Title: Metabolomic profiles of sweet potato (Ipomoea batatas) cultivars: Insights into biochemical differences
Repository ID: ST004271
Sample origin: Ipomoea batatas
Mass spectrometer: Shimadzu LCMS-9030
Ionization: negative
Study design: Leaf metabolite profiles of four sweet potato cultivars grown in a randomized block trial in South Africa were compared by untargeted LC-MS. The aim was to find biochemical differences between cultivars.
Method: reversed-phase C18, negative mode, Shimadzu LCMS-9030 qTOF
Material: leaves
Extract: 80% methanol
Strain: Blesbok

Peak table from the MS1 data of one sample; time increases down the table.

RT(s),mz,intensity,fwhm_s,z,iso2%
423,577.5512,9.0e2,1,-,-
423,578.3951,9.6e2,1,-,-
424,515.2000,2.2e3,14,1,-
424,499.2089,1.6e3,10,-,-
424,587.3447,1.2e3,6,-,-
424,500.2727,1.1e3,7,-,-
424,543.1471,1.1e3,8,-,-
424,577.1941,9.4e2,2,-,-
424,727.4037,9.0e2,13,-,-
424,849.3731,1.0e3,11,1,-
425,519.2737,2.2e3,9,-,-
425,556.3013,1.1e3,8,-,-
425,632.3203,2.9e3,8,1,-
425,578.4225,1.5e3,1,-,-
425,554.3033,3.2e3,9,-,-
425,650.2784,2.2e3,8,1,-
425,531.3185,1.6e3,6,-,-
425,616.3031,1.6e3,8,-,-
426,636.2627,3.6e3,9,-,-
426,701.3558,2.7e3,9,-,-
426,766.5266,1.9e3,7,-,-
426,762.5306,1.8e3,8,-,-
426,577.3974,1.7e3,2,-,-
426,478.2943,9.1e2,6,-,-
427,637.2646,1.7e3,9,-,-
427,702.3600,1.2e3,8,-,-
427,564.4717,2.1e3,1,-,-
427,443.3472,1.1e3,4,-,-
428,768.5238,8.9e2,7,-,-
428,764.5284,2.2e3,8,-,-
428,419.2211,2.4e3,9,1,-
428,621.2385,1.9e3,3,1,-
429,553.3158,1.3e3,4,-,-
429,577.4147,9.7e2,1,-,-
429,555.3082,1.2e3,9,-,-
429,275.1690,1.3e3,11,-,-
430,579.4123,1.7e3,2,-,-
430,579.1652,2.8e3,1,-,-
430,375.1858,1.3e3,5,1,-
431,540.3322,1.5e3,7,-,-
431,596.1486,1.3e3,2,-,-
431,579.6189,9.1e2,1,-,-
431,312.1722,3.3e3,16,-,-
431,595.8774,1.3e3,2,-,-
431,595.6145,1.3e3,5,-,-
431,579.6997,1.0e3,4,-,-
431,580.8676,9.1e2,2,-,-
431,596.0046,1.8e3,2,-,-
431,579.0946,1.3e3,2,-,-
431,595.4378,3.1e3,3,-,-
431,580.4141,2.2e3,1,-,-
431,580.4515,1.9e3,2,-,-
431,595.9101,1.5e3,2,-,-
431,581.1110,1.1e3,3,-,-
431,749.2222,1.1e3,6,-,-
431,595.5860,1.0e3,2,-,-
432,595.7677,1.6e3,2,-,-
432,581.0392,1.1e3,3,-,-
432,596.8047,1.1e3,4,-,-
432,580.2221,8.9e2,1,-,-
432,596.9173,2.1e3,4,-,-
432,595.8432,1.8e3,3,-,-
432,596.6825,1.1e3,2,-,-
432,596.5217,2.8e3,2,-,-
432,580.1406,1.8e3,2,-,-
432,579.5337,1.6e3,2,-,-
432,598.0366,9.1e2,9,2,-
432,596.8678,2.3e3,6,-,-
432,580.1994,1.8e3,5,-,-
432,595.8262,1.6e3,2,-,-
432,637.2470,1.2e3,5,-,-
432,595.6782,1.2e3,1,-,-
432,580.8077,1.1e3,3,-,-
432,279.1634,1.1e3,3,-,-
432,596.0549,2.2e3,4,2,-
432,595.8052,1.9e3,3,-,-
432,595.7356,1.7e3,3,-,-
432,596.2518,1.7e3,3,-,-
432,597.1398,1.5e3,8,-,-
432,597.0676,1.5e3,8,-,-
432,580.8921,1.5e3,3,-,-
432,580.0632,1.4e3,2,3,-
432,579.8388,1.3e3,4,-,-
433,597.0055,1.4e3,2,-,-
433,579.9034,1.2e3,2,-,-
433,699.2457,1.1e3,7,-,-
433,581.1828,1.1e3,2,-,-
433,580.8410,9.3e2,10,-,-
433,595.7004,2.1e3,3,-,-
433,595.5816,1.6e3,5,-,-
433,579.8028,1.6e3,1,-,-
433,596.7758,1.4e3,6,-,-
433,580.4316,3.7e3,4,-,-
433,580.1122,2.6e3,1,-,-
433,869.3757,2.5e3,14,-,-
433,595.7111,2.0e3,1,-,-
433,697.2176,1.6e3,7,-,-
433,581.4183,1.5e3,3,-,-
433,595.6488,1.5e3,3,-,-
433,653.2504,1.5e3,7,-,-
